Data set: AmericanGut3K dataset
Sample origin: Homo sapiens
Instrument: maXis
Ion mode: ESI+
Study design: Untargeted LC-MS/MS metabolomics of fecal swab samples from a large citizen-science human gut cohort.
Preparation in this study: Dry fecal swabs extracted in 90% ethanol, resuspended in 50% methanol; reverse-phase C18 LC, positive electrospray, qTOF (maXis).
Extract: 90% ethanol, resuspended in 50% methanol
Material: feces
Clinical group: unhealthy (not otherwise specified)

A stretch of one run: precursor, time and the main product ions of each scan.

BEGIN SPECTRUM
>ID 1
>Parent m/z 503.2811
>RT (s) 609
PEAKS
(87.045 68)
(198.091 36)
(205.194 45)
(319.241 50)
(336.231 52)
(344.174 39)
(376.068 43)
(416.970 45)
(438.209 64)
(457.233 43)
(457.278 127)
(495.601 41)
(497.737 45)
(500.352 88)
(501.229 41)
(501.337 82)
(501.391 98)
(503.283 999)
END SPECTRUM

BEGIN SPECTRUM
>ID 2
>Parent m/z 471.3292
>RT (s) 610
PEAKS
(80.949 43)
(82.944 41)
(147.119 49)
(174.086 41)
(193.091 52)
(203.071 48)
(240.138 46)
(245.130 38)
(276.865 49)
(305.967 32)
(307.148 61)
(405.101 40)
(405.312 40)
(410.979 43)
(467.529 34)
(469.003 55)
(469.315 58)
(471.328 999)
END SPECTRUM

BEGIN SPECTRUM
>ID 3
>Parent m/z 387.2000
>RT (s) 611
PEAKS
(82.946 59)
(83.085 62)
(85.975 55)
(129.060 47)
(166.023 62)
(251.086 37)
(283.154 45)
(324.213 49)
(341.194 133)
(383.747 41)
(384.224 57)
(385.195 43)
(385.259 384)
(387.202 999)
END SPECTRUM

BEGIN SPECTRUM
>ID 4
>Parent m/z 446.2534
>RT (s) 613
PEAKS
(80.949 438)
(181.949 260)
(202.057 315)
(205.106 287)
(239.060 424)
(319.297 301)
(341.193 835)
(357.120 520)
(357.196 260)
(379.036 356)
(392.775 397)
(399.232 630)
(400.231 329)
(428.201 274)
(429.129 356)
(443.300 356)
(443.327 356)
(444.303 999)
END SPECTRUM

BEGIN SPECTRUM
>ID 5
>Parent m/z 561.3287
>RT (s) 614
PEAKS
(80.948 43)
(81.034 49)
(89.047 49)
(109.098 40)
(158.969 38)
(172.088 40)
(282.284 69)
(305.198 53)
(306.268 55)
(369.127 41)
(501.807 44)
(515.318 75)
(516.360 41)
(559.027 64)
(559.380 972)
(559.443 78)
(559.516 324)
(561.325 999)
END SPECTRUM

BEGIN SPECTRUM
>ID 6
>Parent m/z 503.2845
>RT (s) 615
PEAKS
(233.178 37)
(255.127 37)
(303.112 34)
(343.167 34)
(368.985 33)
(412.279 52)
(412.351 34)
(422.947 39)
(437.226 33)
(438.197 73)
(443.185 46)
(457.271 59)
(473.192 36)
(500.343 43)
(500.987 46)
(501.286 49)
(501.336 267)
(503.287 999)
END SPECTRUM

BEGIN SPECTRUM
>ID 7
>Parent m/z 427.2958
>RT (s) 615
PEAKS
(125.056 60)
(162.999 41)
(165.091 34)
(205.079 55)
(219.145 34)
(259.899 40)
(287.043 38)
(300.281 79)
(334.908 43)
(383.988 43)
(410.282 41)
(425.172 29)
(427.300 999)
END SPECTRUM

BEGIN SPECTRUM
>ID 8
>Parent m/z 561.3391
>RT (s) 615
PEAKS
(123.041 75)
(129.089 73)
(133.083 64)
(185.118 57)
(227.186 78)
(268.214 78)
(268.955 57)
(284.287 59)
(310.316 80)
(322.960 69)
(515.319 288)
(517.321 119)
(524.179 69)
(559.306 123)
(559.377 999)
(559.465 110)
(559.520 389)
(559.591 62)
END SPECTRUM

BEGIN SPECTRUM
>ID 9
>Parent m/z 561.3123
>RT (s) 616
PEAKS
(87.042 38)
(90.978 51)
(124.086 30)
(268.002 27)
(282.283 49)
(331.190 27)
(349.191 35)
(418.238 27)
(458.271 29)
(479.326 63)
(493.000 27)
(496.830 29)
(515.318 127)
(516.321 72)
(517.329 29)
(559.383 999)
(559.472 57)
(559.516 215)
END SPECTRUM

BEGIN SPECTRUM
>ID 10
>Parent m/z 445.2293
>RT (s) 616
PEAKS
(118.090 167)
(154.080 614)
(163.107 281)
(279.124 510)
(319.195 302)
(384.995 239)
(396.863 312)
(399.225 656)
(405.052 239)
(412.732 229)
(443.301 833)
(443.326 999)
END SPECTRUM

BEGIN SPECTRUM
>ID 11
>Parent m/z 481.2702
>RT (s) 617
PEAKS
(87.040 31)
(124.939 72)
(142.947 42)
(158.962 24)
(193.162 26)
(200.857 31)
(228.231 21)
(264.973 24)
(266.145 24)
(272.155 24)
(311.135 57)
(312.143 48)
(363.187 20)
(366.967 28)
(405.208 23)
(478.979 35)
(479.323 999)
END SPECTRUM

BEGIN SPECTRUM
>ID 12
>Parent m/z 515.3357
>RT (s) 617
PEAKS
(203.176 625)
(236.054 468)
(243.938 437)
(283.270 968)
(311.134 312)
(325.237 406)
(336.020 359)
(369.009 359)
(417.246 390)
(436.973 390)
(449.065 312)
(455.279 421)
(457.018 531)
(469.317 827)
(478.037 406)
(512.506 811)
(513.018 500)
(513.358 999)
END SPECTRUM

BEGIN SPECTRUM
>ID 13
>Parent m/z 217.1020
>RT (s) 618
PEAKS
(80.948 207)
(90.975 64)
(157.024 67)
(217.104 999)
END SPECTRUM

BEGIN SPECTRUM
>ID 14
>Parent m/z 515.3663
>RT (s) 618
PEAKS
(203.070 375)
(228.222 446)
(238.249 285)
(250.181 339)
(277.916 589)
(287.126 428)
(347.133 303)
(398.926 303)
(411.277 999)
(469.324 571)
(470.352 375)
(476.963 285)
(479.319 285)
(513.131 624)
(513.291 339)
(513.351 392)
END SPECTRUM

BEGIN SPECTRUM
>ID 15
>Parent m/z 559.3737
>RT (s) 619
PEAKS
(87.042 117)
(168.081 48)
(203.130 45)
(215.160 42)
(237.146 45)
(274.000 37)
(332.984 39)
(362.162 39)
(375.026 53)
(393.293 53)
(424.432 42)
(515.257 65)
(515.322 190)
(516.337 73)
(519.182 36)
(557.035 39)
(557.373 58)
(559.380 999)
END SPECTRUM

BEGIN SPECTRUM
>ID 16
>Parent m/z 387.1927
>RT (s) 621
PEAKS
(158.970 70)
(198.021 93)
(341.197 326)
(371.225 63)
(385.038 74)
(385.257 999)
(385.306 174)
END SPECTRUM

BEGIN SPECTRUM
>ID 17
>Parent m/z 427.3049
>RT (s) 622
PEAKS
(80.947 40)
(135.001 42)
(184.084 35)
(185.140 63)
(288.106 50)
(361.178 71)
(363.142 73)
(365.172 90)
(381.306 42)
(383.856 58)
(416.006 69)
(425.321 42)
(425.366 46)
(427.304 999)
END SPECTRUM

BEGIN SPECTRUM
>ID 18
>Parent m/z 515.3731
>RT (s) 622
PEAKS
(159.004 356)
(162.131 356)
(178.055 329)
(200.934 370)
(246.053 356)
(256.263 397)
(308.949 342)
(310.970 301)
(321.318 288)
(325.054 397)
(327.226 288)
(444.926 315)
(446.974 411)
(461.069 438)
(469.352 438)
(512.399 315)
(512.510 999)
(513.507 520)
END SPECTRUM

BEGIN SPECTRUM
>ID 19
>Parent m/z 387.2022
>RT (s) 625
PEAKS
(90.972 31)
(92.903 56)
(129.998 59)
(151.072 47)
(174.094 27)
(204.990 28)
(218.918 35)
(250.960 24)
(264.894 25)
(269.148 30)
(283.142 43)
(318.984 25)
(341.189 106)
(371.219 27)
(385.215 30)
(385.255 289)
(385.287 156)
(387.200 999)
END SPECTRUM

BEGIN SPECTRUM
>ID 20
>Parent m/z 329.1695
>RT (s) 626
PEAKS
(80.021 634)
(90.970 557)
(158.964 999)
(162.997 403)
(259.117 596)
(327.158 403)
(327.216 327)
(327.332 653)
END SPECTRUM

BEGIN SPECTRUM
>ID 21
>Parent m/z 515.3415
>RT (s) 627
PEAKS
(115.967 851)
(216.924 595)
(231.122 829)
(236.238 468)
(276.947 510)
(342.934 702)
(345.012 425)
(429.273 383)
(439.872 446)
(469.302 468)
(471.786 340)
(479.310 383)
(512.500 744)
(513.341 446)
(513.385 999)
(513.513 340)
END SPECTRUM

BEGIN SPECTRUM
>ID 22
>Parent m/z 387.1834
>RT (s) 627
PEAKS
(168.074 91)
(168.145 65)
(197.089 107)
(198.073 91)
(224.099 58)
(239.033 110)
(283.149 74)
(341.133 81)
(341.197 517)
(342.198 110)
(353.174 87)
(371.218 55)
(384.315 71)
(384.832 78)
(385.207 145)
(385.254 999)
(385.293 307)
END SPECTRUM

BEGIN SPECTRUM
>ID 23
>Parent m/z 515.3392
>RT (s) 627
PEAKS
(120.970 280)
(128.145 240)
(130.152 230)
(157.125 400)
(171.001 270)
(250.260 330)
(278.999 230)
(283.264 999)
(351.756 280)
(355.203 260)
(387.109 310)
(406.878 230)
(450.993 240)
(469.311 280)
(471.345 260)
(489.388 250)
(497.870 400)
(513.812 240)
END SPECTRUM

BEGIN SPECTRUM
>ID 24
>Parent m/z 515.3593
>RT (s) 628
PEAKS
(80.947 38)
(87.042 33)
(200.121 41)
(231.183 47)
(249.266 30)
(258.276 30)
(284.273 36)
(380.926 33)
(419.260 45)
(470.314 50)
(475.007 32)
(489.426 29)
(501.237 32)
(512.456 32)
(512.518 41)
(513.331 47)
(513.523 61)
(515.356 999)
END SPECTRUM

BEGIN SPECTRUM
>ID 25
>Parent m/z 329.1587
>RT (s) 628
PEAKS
(90.975 137)
(180.019 55)
(187.225 85)
(207.126 52)
(230.143 82)
(283.163 60)
(283.185 75)
(310.272 65)
(329.156 999)
END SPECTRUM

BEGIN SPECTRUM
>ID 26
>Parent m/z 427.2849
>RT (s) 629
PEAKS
(141.151 666)
(158.963 500)
(190.907 520)
(190.966 416)
(226.054 603)
(226.935 541)
(263.156 707)
(290.968 437)
(331.157 395)
(353.250 395)
(368.972 333)
(371.236 478)
(384.965 645)
(385.995 853)
(405.391 853)
(425.288 999)
(425.368 437)
END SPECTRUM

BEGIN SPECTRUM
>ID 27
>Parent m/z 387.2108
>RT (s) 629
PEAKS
(80.948 151)
(97.101 186)
(133.084 203)
(173.054 105)
(181.081 139)
(274.255 157)
(295.190 151)
(341.195 395)
(385.261 999)
END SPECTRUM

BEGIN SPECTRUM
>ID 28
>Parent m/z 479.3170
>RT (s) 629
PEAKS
(80.946 49)
(124.939 99)
(127.077 32)
(162.009 27)
(221.134 28)
(238.941 35)
(255.227 27)
(311.136 49)
(343.224 39)
(353.115 28)
(419.237 28)
(436.999 35)
(439.324 40)
(463.390 33)
(471.295 39)
(476.945 23)
(477.202 27)
(479.324 999)
END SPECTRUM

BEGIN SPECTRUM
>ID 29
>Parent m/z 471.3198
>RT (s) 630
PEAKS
(132.988 210)
(190.970 190)
(232.989 260)
(233.179 370)
(336.982 300)
(372.078 220)
(389.003 250)
(399.817 350)
(407.315 230)
(424.331 200)
(427.230 210)
(436.968 210)
(467.674 220)
(468.409 240)
(468.986 599)
(469.217 290)
(469.258 270)
(469.306 999)
END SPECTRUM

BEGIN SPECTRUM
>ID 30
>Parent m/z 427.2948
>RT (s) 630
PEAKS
(90.978 702)
(133.081 999)
(137.095 594)
(201.129 945)
(230.247 486)
(261.138 540)
(381.258 486)
(381.293 486)
(382.322 513)
(425.002 648)
(425.344 756)
(425.483 648)
END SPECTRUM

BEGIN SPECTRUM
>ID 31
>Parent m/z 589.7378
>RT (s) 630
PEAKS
(93.030 80)
(231.160 80)
(273.164 65)
(284.292 65)
(324.884 83)
(369.254 68)
(391.009 92)
(393.253 65)
(402.273 102)
(418.231 77)
(452.015 77)
(486.942 96)
(543.356 83)
(547.031 86)
(555.867 77)
(587.411 194)
(587.460 89)
(587.552 999)
END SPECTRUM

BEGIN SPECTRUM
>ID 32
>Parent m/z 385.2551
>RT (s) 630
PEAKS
(83.012 115)
(163.002 94)
(216.923 146)
(233.074 141)
(262.747 162)
(283.148 282)
(303.299 110)
(313.207 110)
(324.316 131)
(339.167 105)
(343.142 105)
(369.126 89)
(383.225 110)
(383.285 471)
(385.255 999)
END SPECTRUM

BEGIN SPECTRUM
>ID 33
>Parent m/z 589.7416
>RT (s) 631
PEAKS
(190.968 77)
(199.124 77)
(226.956 56)
(243.948 50)
(261.177 65)
(306.113 61)
(328.337 63)
(353.240 52)
(393.236 59)
(433.184 73)
(515.428 75)
(533.322 56)
(546.360 54)
(565.539 59)
(570.997 50)
(587.410 82)
(587.549 999)
(589.739 270)
END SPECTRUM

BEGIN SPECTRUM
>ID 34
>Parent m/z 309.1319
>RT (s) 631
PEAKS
(115.963 104)
(127.150 89)
(175.030 62)
(176.062 110)
(202.085 77)
(240.234 53)
(240.962 50)
(251.000 68)
(268.297 104)
(309.130 999)
END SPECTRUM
